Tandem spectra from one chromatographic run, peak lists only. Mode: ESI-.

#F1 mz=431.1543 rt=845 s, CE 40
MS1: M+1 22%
431.1534	29
387.1465	31
343.1397	22
302.3116	23
302.2754	26
223.8949	14
194.9467	13
160.9359	91
142.9253	86
116.9290	100
77.0157	13
59.0140	19

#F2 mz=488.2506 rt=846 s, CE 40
488.2478	100
444.2429	63
432.6859	29
357.2270	25
356.2281	25
311.1693	47
302.3026	31
156.0432	23
131.0141	42
130.0176	55

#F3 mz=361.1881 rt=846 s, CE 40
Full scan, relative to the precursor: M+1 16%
302.3028	100
74.6832	27
72.4082	27
70.4692	28
67.4411	24
52.8183	25

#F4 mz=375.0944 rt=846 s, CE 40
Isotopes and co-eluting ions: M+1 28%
356.0337	8
345.1543	16
302.3039	30
164.8962	30
131.0141	41
116.9290	34
115.9212	100
100.9338	8
99.9264	15

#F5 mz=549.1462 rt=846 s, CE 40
549.1480	37
316.8118	24
304.1833	55
303.1819	39
302.2871	59
142.9251	100
81.9662	21
77.0158	23

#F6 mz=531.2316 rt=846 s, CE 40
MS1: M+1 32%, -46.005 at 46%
506.6582	100
122.2289	88
112.0777	94
98.2215	83

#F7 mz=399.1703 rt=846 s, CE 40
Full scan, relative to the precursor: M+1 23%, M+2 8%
399.1709	10
172.9584	8
154.9479	100

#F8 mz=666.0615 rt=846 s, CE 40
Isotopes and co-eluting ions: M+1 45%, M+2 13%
666.0610	100
652.0606	4
302.2869	2
260.1930	2
248.0482	2
233.0619	2
227.2533	2
221.0621	2
193.0675	3
186.8760	1
184.0408	10
159.1657	1
125.9302	2
113.0653	1
113.0551	2
99.9261	7
74.0074	3
57.0540	1

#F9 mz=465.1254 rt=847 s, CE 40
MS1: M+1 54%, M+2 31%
465.1243	100
421.1187	57
406.0941	16
311.1695	17
302.3037	21
251.9240	22
234.9197	11
233.9115	13
149.1143	12
143.1056	9
130.9453	18
126.1570	10
116.9289	76
115.9209	28
102.9140	9
67.9179	10

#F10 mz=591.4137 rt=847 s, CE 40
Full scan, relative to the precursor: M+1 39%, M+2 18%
529.6977	28
389.7095	29
269.2131	100
225.2224	27
99.8545	27

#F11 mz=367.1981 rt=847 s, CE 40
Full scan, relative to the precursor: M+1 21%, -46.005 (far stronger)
367.1956	26
316.5269	26
302.2914	100
177.3418	27
141.9178	25
130.8221	28
118.3994	27
112.7980	28
107.5677	25
104.5256	25
81.2788	30
64.4179	24

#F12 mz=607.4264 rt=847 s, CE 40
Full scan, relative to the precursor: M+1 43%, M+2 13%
548.9923	6
547.4030	50
389.4490	6
303.1810	17
302.2937	9
300.2271	6
218.8536	6
141.8294	5
63.0172	6
59.0141	100

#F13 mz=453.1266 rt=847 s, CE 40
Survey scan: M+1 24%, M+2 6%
453.1254	6
373.1690	8
180.8908	80
116.9289	100
115.9211	54
100.9338	4
59.0140	6

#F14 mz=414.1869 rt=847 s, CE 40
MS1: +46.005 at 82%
414.1856	19
382.1577	6
302.3140	8
302.2732	11
186.9738	5
169.9627	49
168.9635	100
155.9476	12
154.9476	27
101.0825	4
88.0786	3

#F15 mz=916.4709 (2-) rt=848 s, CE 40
916.4775	100
420.2281	21
399.5919	20
399.5306	20
383.6035	22
360.3265	21
302.2871	49
290.0891	34
208.8194	26
149.7490	19

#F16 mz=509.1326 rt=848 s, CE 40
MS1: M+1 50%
302.3061	28
302.0837	13
220.1986	13
116.9288	100

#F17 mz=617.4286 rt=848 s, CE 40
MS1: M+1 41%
325.0113	40
302.3003	100
295.2272	96
285.7736	33

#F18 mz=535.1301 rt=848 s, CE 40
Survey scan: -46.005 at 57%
535.1317	42
302.2886	47
149.1283	24
142.9257	100
121.9965	23
106.8785	21
80.9670	24

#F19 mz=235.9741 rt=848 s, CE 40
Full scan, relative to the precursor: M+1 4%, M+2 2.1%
235.9741	5
191.9843	8
59.0140	100

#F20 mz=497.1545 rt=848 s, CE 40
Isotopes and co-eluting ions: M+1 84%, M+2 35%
497.1547	12
437.1335	63
410.1088	17
393.1433	11
322.0885	10
243.8652	16
241.8849	12
239.9072	15
186.1396	9
180.8907	71
152.9691	11
116.9290	100
115.9209	57

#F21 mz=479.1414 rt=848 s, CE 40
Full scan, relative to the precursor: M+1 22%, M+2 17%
479.1401	95
397.2249	68
302.3060	100
234.9874	52
165.0544	28
116.9293	80
115.9211	33
107.9806	30

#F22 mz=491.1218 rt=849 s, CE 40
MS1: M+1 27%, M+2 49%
491.1213	100
321.9282	28
302.2939	26
196.0057	22
128.0226	18

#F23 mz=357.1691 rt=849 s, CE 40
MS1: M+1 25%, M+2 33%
302.2927	100
211.6348	17
141.7718	19
105.6844	16
104.9148	18
100.2837	19
95.1371	17
88.6882	19
87.3825	16
86.7146	17
81.2435	15
50.0534	17

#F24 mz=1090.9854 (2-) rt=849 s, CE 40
1090.9857	100
232.2408	20

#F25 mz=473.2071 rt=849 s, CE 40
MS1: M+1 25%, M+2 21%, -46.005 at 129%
302.2880	100
298.8773	34
228.9849	41
228.9294	72
168.9634	49
135.9019	35

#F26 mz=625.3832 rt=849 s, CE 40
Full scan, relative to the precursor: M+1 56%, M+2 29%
625.3825	21
381.1603	100
365.1282	6
363.1494	34
302.3085	5
302.2743	4
210.9566	5

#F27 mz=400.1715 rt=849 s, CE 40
400.1710	16
382.1612	6
173.9570	3
172.9592	7
155.9474	52
154.9478	100
98.9563	7

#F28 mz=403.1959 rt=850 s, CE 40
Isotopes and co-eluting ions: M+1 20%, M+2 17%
403.1990	15
321.1921	100
303.1828	32
302.3195	15
302.2789	28
253.0864	8
212.8806	9
178.9089	8
154.9482	8
150.9902	10
76.9704	30

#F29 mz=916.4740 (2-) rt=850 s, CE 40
1567.2633	20
1510.1337	23
1188.1106	19
916.4774	100
842.5824	21
715.7197	18
581.1968	21
375.7117	17
290.0893	20
257.1728	17
225.4203	20

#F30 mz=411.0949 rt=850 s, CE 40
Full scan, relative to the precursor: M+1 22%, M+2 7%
411.0941	100
347.1325	24
302.3113	17
302.2744	22
258.2023	11
137.1378	10
99.9262	100
57.9904	11

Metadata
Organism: Mus musculus
Instrument: Thermo Q Exactive HF hybrid Orbitrap
Preparation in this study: Cortex ground in liquid nitrogen, extracted with 80% methanol, diluted to 53% methanol, centrifuged. Reversed-phase UHPLC (Hypersil GOLD aQ) on Q Exactive HF, positive and negative modes; Compound Discoverer 3.1.
Strain: FVB129 (wild-type control for FMR1)
Material: anterior cingulate cortex
Genotype: wild type
Sample: sample source: Anterior Cingulate Cortex; chromatography: Reversed phase; Thermo Hypersil GOLD aQ (100 x 2.1mm,1.9um)
Dataset: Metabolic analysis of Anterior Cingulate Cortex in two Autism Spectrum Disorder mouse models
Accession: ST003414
